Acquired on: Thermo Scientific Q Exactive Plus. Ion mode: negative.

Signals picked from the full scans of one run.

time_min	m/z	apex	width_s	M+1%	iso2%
13.09	720.1785	2.7e5	4	27	-
13.09	496.2676	2.1e5	3	33	-
13.09	535.2003	2.1e5	3	-	-
13.09	698.1573	1.8e5	4	-	-
13.09	452.2648	1.6e5	3	-	-
13.09	314.0776	1.5e5	3	-	-
13.09	933.2422	1.4e5	2	-	-
13.09	229.1445	1.3e5	3	-	-
13.09	479.2110	1.2e5	4	26	-
13.09	363.2541	1.1e5	3	-	-
13.11	517.2442	1.7e5	2	-	-
13.11	519.1298	1.4e5	2	-	-
13.11	525.2443	1.3e5	3	-	-
13.11	155.8741	9.3e4	7	-	-
13.11	801.1930	8.9e4	4	-	-
13.12	572.1309	7.6e5	2	23	-
13.12	550.1102	4.9e5	2	-	-
13.12	444.3328	3.6e5	3	-	-
13.12	255.2327	1.1e5	4	-	-
13.12	827.1869	1.0e5	4	-	-
13.13	190.9285	7.8e5	40	-	-
13.13	603.2970	3.0e5	5	36	-
13.13	642.3080	1.4e5	5	40	-
13.13	699.1371	1.3e5	6	25	-
13.13	538.3095	1.3e5	5	-	-
13.15	229.1808	5.7e5	3	-	-
13.15	633.3791	5.0e5	4	45	12
13.15	699.3803	4.6e5	5	39	-
13.15	392.2629	3.1e5	3	30	-
13.15	443.3488	2.8e5	4	-	-
13.15	487.3429	2.5e5	3	-	-
13.15	258.9159	1.5e5	40	-	-
13.15	495.2792	9.5e4	9	-	-
13.15	373.2019	9.4e4	3	-	-
13.15	620.3254	9.3e4	5	-	-
13.16	415.2812	9.7e5	3	25	-
13.16	617.1550	9.5e5	6	22	-
13.16	422.3275	6.1e5	4	29	-
13.16	656.1659	4.9e5	3	23	-
13.16	634.1452	2.7e5	3	-	-
13.16	577.3743	2.4e5	3	36	-
13.16	527.3384	2.2e5	4	33	-
13.16	575.1191	1.4e5	2	-	-
13.16	784.2136	1.3e5	4	-	-
13.16	467.3008	9.9e4	3	-	-
13.17	269.2123	1.4e5	4	-	-
13.17	323.2228	1.3e5	4	-	-
13.18	598.3232	7.2e5	3	28	-
13.18	576.3023	2.3e5	3	25	-
13.18	627.2994	1.7e5	3	-	-
13.18	508.2681	1.6e5	4	-	-
13.18	464.2780	1.3e5	6	-	-
13.18	763.1718	1.2e5	4	-	-
13.18	333.1355	1.0e5	5	-	-
13.20	636.1435	8.4e5	3	23	-
13.20	377.2334	3.8e5	3	26	-
13.20	614.1228	3.7e5	3	-	-
13.20	595.2888	2.9e5	4	26	-
13.20	470.3487	2.1e5	4	35	-
13.20	277.1446	1.4e5	4	-	-
13.20	608.3186	9.3e4	3	-	-
13.21	447.3116	6.1e5	5	30	-
13.21	433.3320	3.0e5	4	28	-
13.21	520.3643	3.0e5	4	32	-
13.21	347.2228	2.9e5	3	-	-
13.21	241.1811	1.6e5	3	-	-
13.21	809.2162	1.4e5	4	-	-
13.21	469.2265	9.3e4	4	-	-
13.22	464.1597	5.0e5	4	27	-
13.22	720.1785	4.3e5	4	25	-
13.22	899.7138	3.6e5	4	60	-
13.22	556.3253	3.1e5	4	36	-
13.22	512.3230	2.6e5	3	24	-
13.22	84.0077	2.4e5	7	7	-
13.22	425.1489	2.1e5	3	-	-
13.22	585.3023	2.1e5	4	33	-
13.22	485.3040	1.9e5	5	38	-
13.22	549.2523	1.9e5	4	35	-
13.22	698.1578	1.7e5	5	28	-
13.22	361.1328	1.6e5	3	-	-
13.22	885.7335	1.5e5	2	-	-
13.22	407.1385	1.4e5	3	-	-
13.22	379.1436	1.0e5	3	-	-
13.22	532.3289	9.5e4	4	-	-
13.23	663.3901	2.5e5	5	50	-
13.23	490.3536	1.1e5	3	-	-
13.25	700.1557	6.8e5	3	25	-
13.25	541.3195	3.6e5	5	34	-
13.25	485.3271	1.9e5	3	36	-
13.25	738.3913	1.8e5	2	35	-
13.25	419.2800	1.3e5	3	-	-
13.25	527.3048	1.3e5	11	28	-
13.25	767.3901	1.1e5	2	-	-
13.25	531.3326	9.6e4	4	-	-
13.25	341.2446	9.2e4	2	-	-
13.26	297.1529	7.3e5	14	19	5
13.26	101.9808	5.4e5	52	-	-
13.26	678.1349	3.2e5	3	-	-
13.26	168.9867	1.3e5	53	-	-
13.27	550.1107	1.6e5	5	17	-
